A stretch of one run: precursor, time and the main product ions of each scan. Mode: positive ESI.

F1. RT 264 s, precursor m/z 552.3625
strong (>30%): 229.1482 211.1382
medium (5-30%): 244.1221 212.1420 227.0941 230.1491 183.1447 379.1466 250.1153 230.1103 365.1381 324.2197 197.1259 387.1434 325.2208 332.1382 419.7454 337.2113 233.1194 421.2647 298.3016 430.6757 514.6896 370.0805 152.8083 434.7512 220.9378 371.1297

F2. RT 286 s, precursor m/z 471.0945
strong (>30%): 247.0403
medium (5-30%): 248.0473 321.1941 339.2061 289.0025 210.2165 454.1609 207.0889 230.1406 244.1656 383.1930 211.1771 350.8864 403.6912 428.9891 274.1621 229.1279 302.2446 347.6747 424.8137 186.9547 370.8883 363.1037 316.1004 323.8781 412.8584 231.0679 241.0575

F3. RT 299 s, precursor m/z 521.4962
strong (>30%): 260.1580 326.2027 261.1627
medium (5-30%): 451.4794 498.4771 443.9901 507.4740 474.7970 350.4000 489.5000 291.0699 396.4703 442.4778 477.0871 415.6670 507.5128 116.0656 282.1667 346.8740 354.0381 453.4745 508.1313 352.3148 442.2190 435.8218 383.0723 411.4895 424.4572

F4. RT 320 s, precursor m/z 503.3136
strong (>30%): 244.1630 260.1567
medium (5-30%): 245.1663
weak (<5%): 258.1801 261.1612 368.8685 285.8506 181.0140 240.0857 259.1128 420.3283 246.1702 259.2953 162.0538 125.9767 388.3498 133.8287 98.9007 235.0061 239.0882 460.7805 109.1006 210.8671 215.7825 331.8844 422.2839 440.7897 89.0754

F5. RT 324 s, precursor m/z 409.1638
strong (>30%): 409.1623 339.2093
medium (5-30%): 276.1190 357.2283 321.2029 236.9883 258.1121 352.8640 218.9811 340.2177 334.8551 292.8950 373.0865 368.8752 272.0879 322.1229 370.8775 112.0791 186.9248 259.1128 394.7889 198.8012 238.9960 290.0986 294.0570 322.2069 406.2409 296.1207

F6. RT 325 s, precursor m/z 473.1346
strong (>30%): 409.1638 473.1349
medium (5-30%): 410.1670 411.1701
weak (<5%): 307.0215 427.1793 369.1715 323.0696 310.0751 345.2349 431.1753 110.0709 330.6897 394.9984 339.8932 419.9736 200.0652 394.8245 338.6914 354.3563 298.1022 381.8664 175.0087 260.9282 262.1312 296.2953 276.9223 328.9811

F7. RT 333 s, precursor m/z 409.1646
strong (>30%): 409.1633 339.2107 321.2022
medium (5-30%): 357.2150 322.2026 341.2280 368.8677 274.1385 229.0617 340.2043 316.0579 298.0337 246.8816 251.1230 265.0569 377.4405 316.8379 399.1283 228.8510 299.8977 189.0683 238.0590 358.2292 200.0567 223.9190 176.0690 203.0103 207.8051

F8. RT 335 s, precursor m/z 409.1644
strong (>30%): 409.1660 339.2115
medium (5-30%): 321.1999 274.1394 359.2503 357.2209 358.2177 292.9018 322.1994 340.2144 179.0125 251.8958 195.1359 297.2342 303.3695 268.2041 308.1028 128.9837 323.2170 249.0061 381.2408 183.0643 198.9779 249.2133 295.0128 316.7125 332.7619 323.8387

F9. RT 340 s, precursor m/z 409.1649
strong (>30%): 409.1636 339.2101
medium (5-30%): 321.2000 352.8596 316.8431 341.2307 370.8683 337.1484 368.8735 323.2105 352.8228 243.8511 290.0515 151.0553 274.8841 317.1905 175.0034 68.9684 229.0617 289.7209 310.8637 331.9569 353.8846 214.9097 305.8342 226.9952 265.3031 338.0329

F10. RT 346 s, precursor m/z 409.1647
strong (>30%): 409.1648 339.2091
medium (5-30%): 321.1993 340.2163 323.2134 292.9005 352.8655 357.2147 316.8409 223.9250 274.8829 367.9942
weak (<5%): 277.0547 254.8624 359.8741 374.0630 209.0169 214.9097 362.2173 241.7993 278.0091 347.0444 355.8818 362.0357 372.8176 211.0549 307.0459 309.1197

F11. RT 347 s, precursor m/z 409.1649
strong (>30%): 409.1651
medium (5-30%): 339.2100 341.2183 321.2014 309.1101
weak (<5%): 322.2112 352.8597 360.1487 288.8987 191.0454 188.1396 344.0126 356.8618 278.7259 366.8631 253.9012 298.0955 290.0527 317.0559 359.2480 379.3828 267.0230 299.8874 351.1547 266.1247 278.0258 337.3201 339.0905

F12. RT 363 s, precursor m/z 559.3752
strong (>30%): 288.1874 272.1937
medium (5-30%): 289.1909 270.1772 273.1971 274.1721 271.1805
weak (<5%): 284.1909 286.1704 290.1929 275.1758 285.1919 286.2070 234.7896 150.1532 347.1704 322.6872 143.1019 160.0697 368.4565 66.0497 435.4938 231.8214 292.1554 305.1771 121.0496 131.9828 433.4747

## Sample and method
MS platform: maXis
This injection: method: maXis; run type: blank
Project: Pseudomonas aeruginosa clinic isolates crude extraction Dataset
Repository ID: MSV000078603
